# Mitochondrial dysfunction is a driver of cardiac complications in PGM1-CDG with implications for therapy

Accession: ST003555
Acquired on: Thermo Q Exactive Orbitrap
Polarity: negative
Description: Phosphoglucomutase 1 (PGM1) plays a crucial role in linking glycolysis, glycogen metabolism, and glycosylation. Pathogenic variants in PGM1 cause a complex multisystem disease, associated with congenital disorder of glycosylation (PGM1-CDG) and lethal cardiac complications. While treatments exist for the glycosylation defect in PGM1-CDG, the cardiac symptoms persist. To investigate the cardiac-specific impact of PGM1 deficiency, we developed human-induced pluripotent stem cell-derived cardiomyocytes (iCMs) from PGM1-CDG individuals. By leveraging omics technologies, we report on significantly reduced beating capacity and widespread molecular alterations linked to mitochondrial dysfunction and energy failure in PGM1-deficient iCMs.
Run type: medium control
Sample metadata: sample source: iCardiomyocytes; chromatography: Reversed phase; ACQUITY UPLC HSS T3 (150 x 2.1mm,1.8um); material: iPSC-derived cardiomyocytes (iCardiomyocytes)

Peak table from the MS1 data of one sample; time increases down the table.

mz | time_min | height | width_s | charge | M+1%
212.932 | 8.31 | 3.7e5 | 37 | - | -
115.921 | 8.32 | 9.1e6 | 13 | - | -
116.930 | 8.32 | 7.4e5 | 2 | - | -
163.840 | 8.34 | 8.1e6 | 8 | - | -
187.885 | 8.35 | 6.0e6 | 5 | - | -
130.957 | 8.35 | 2.1e6 | 43 | - | -
134.895 | 8.36 | 1.0e7 | 3 | - | -
191.879 | 8.36 | 6.5e5 | 39 | - | -
163.840 | 8.38 | 8.6e6 | 2 | - | -
165.837 | 8.38 | 8.1e6 | 5 | - | -
211.929 | 8.38 | 7.9e6 | 28 | - | -
189.882 | 8.38 | 3.9e6 | 12 | - | -
162.843 | 8.38 | 3.7e6 | 6 | - | -
215.033 | 8.39 | 5.1e5 | 50 | - | -
255.822 | 8.39 | 4.5e5 | 25 | - | -
300.139 | 8.40 | 7.8e5 | 50 | - | -
257.819 | 8.40 | 4.4e5 | 24 | - | -
134.895 | 8.41 | 1.3e7 | 2 | - | -
187.885 | 8.41 | 6.3e6 | 12 | 1 | 2
124.895 | 8.41 | 4.9e5 | 40 | - | -
163.840 | 8.42 | 1.0e7 | 5 | - | -
115.921 | 8.42 | 8.9e6 | 10 | - | -
128.872 | 8.42 | 1.9e6 | 36 | - | -
165.837 | 8.43 | 1.0e7 | 5 | - | -
130.869 | 8.43 | 1.1e6 | 36 | - | -
269.888 | 8.43 | 3.6e5 | 35 | - | -
377.085 | 8.44 | 5.0e5 | 42 | - | -
330.132 | 8.45 | 6.7e5 | 68 | - | -
192.959 | 8.47 | 5.5e5 | 35 | - | -
119.035 | 8.49 | 5.3e6 | 8 | - | -
232.087 | 8.49 | 1.4e6 | 43 | - | -
162.858 | 8.49 | 3.9e5 | 35 | - | -
96.922 | 8.50 | 3.9e5 | 38 | - | -
136.892 | 8.51 | 5.7e6 | 12 | - | -
234.085 | 8.53 | 9.6e5 | 42 | - | -
196.111 | 8.53 | 3.9e5 | 43 | - | -
210.931 | 8.55 | 6.5e6 | 45 | - | -
186.887 | 8.55 | 2.5e6 | 22 | - | -
131.868 | 8.55 | 4.6e5 | 33 | - | -
115.921 | 8.56 | 9.1e6 | 9 | - | -
136.892 | 8.56 | 6.3e6 | 3 | - | -
92.928 | 8.56 | 2.8e6 | 38 | - | -
94.925 | 8.56 | 2.2e6 | 38 | - | -
272.155 | 8.56 | 2.1e6 | 40 | - | -
274.152 | 8.56 | 1.3e6 | 40 | - | -
214.924 | 8.56 | 1.1e6 | 43 | - | -
160.861 | 8.56 | 5.6e5 | 33 | - | -
196.092 | 8.56 | 5.0e5 | 50 | - | -
194.095 | 8.56 | 1.6e6 | 50 | - | -
188.884 | 8.58 | 1.4e6 | 37 | - | -
188.882 | 8.62 | 6.4e5 | 39 | - | -
96.970 | 8.63 | 1.0e7 | 17 | - | -
187.885 | 8.63 | 5.6e6 | 16 | - | -
186.887 | 8.63 | 2.5e6 | 15 | - | -
176.981 | 8.63 | 3.8e5 | 38 | - | -
136.892 | 8.64 | 8.0e6 | 5 | - | -
70.946 | 8.64 | 6.8e6 | 14 | - | -
72.943 | 8.65 | 6.6e6 | 14 | - | -
119.035 | 8.65 | 5.5e6 | 13 | - | -
212.927 | 8.65 | 1.9e6 | 42 | - | -
190.879 | 8.67 | 6.1e5 | 37 | - | -
70.946 | 8.70 | 7.8e6 | 4 | - | -
169.832 | 8.70 | 4.1e5 | 35 | - | -
72.943 | 8.71 | 7.8e6 | 4 | - | -
163.840 | 8.72 | 1.1e7 | 15 | - | -
164.839 | 8.72 | 5.6e6 | 32 | - | -
166.835 | 8.72 | 2.4e6 | 31 | - | -
129.869 | 8.72 | 1.8e6 | 35 | - | -
115.921 | 8.73 | 8.4e6 | 5 | - | -
129.871 | 8.73 | 2.9e6 | 34 | - | -
168.832 | 8.73 | 1.0e6 | 28 | - | -
162.843 | 8.74 | 7.1e6 | 29 | - | -
127.874 | 8.74 | 4.6e6 | 34 | - | -
167.834 | 8.74 | 3.6e6 | 36 | - | -
216.093 | 8.74 | 1.8e6 | 38 | - | -
131.866 | 8.74 | 1.2e6 | 33 | - | -
163.840 | 8.75 | 1.2e7 | 5 | - | -
165.837 | 8.75 | 1.1e7 | 14 | - | -
119.035 | 8.77 | 4.8e6 | 3 | - | -
195.811 | 8.78 | 4.5e6 | 14 | - | -
132.946 | 8.78 | 4.1e6 | 11 | - | -
165.837 | 8.79 | 1.1e7 | 2 | - | -
166.836 | 8.79 | 1.6e6 | 33 | - | -
212.928 | 8.79 | 9.9e5 | 12 | - | -
218.090 | 8.80 | 1.1e6 | 39 | - | -
210.090 | 8.80 | 3.8e5 | 47 | - | -
116.929 | 8.82 | 1.2e7 | 6 | - | -
197.808 | 8.83 | 6.7e6 | 16 | - | -
214.113 | 8.83 | 5.4e5 | 30 | - | -
164.838 | 8.85 | 1.3e6 | 9 | - | -
216.110 | 8.85 | 3.8e5 | 28 | - | -
134.892 | 8.86 | 3.7e5 | 7 | - | -
70.946 | 8.87 | 1.1e7 | 14 | - | -
78.959 | 8.87 | 7.0e6 | 3 | - | -
225.840 | 8.89 | 2.3e6 | 11 | - | -
399.948 | 8.89 | 1.3e6 | 19 | - | -
401.945 | 8.89 | 8.8e5 | 19 | 1 | 23
189.864 | 8.90 | 1.9e6 | 9 | - | -
227.837 | 8.90 | 1.5e6 | 10 | - | -
178.973 | 8.90 | 1.1e6 | 6 | - | -
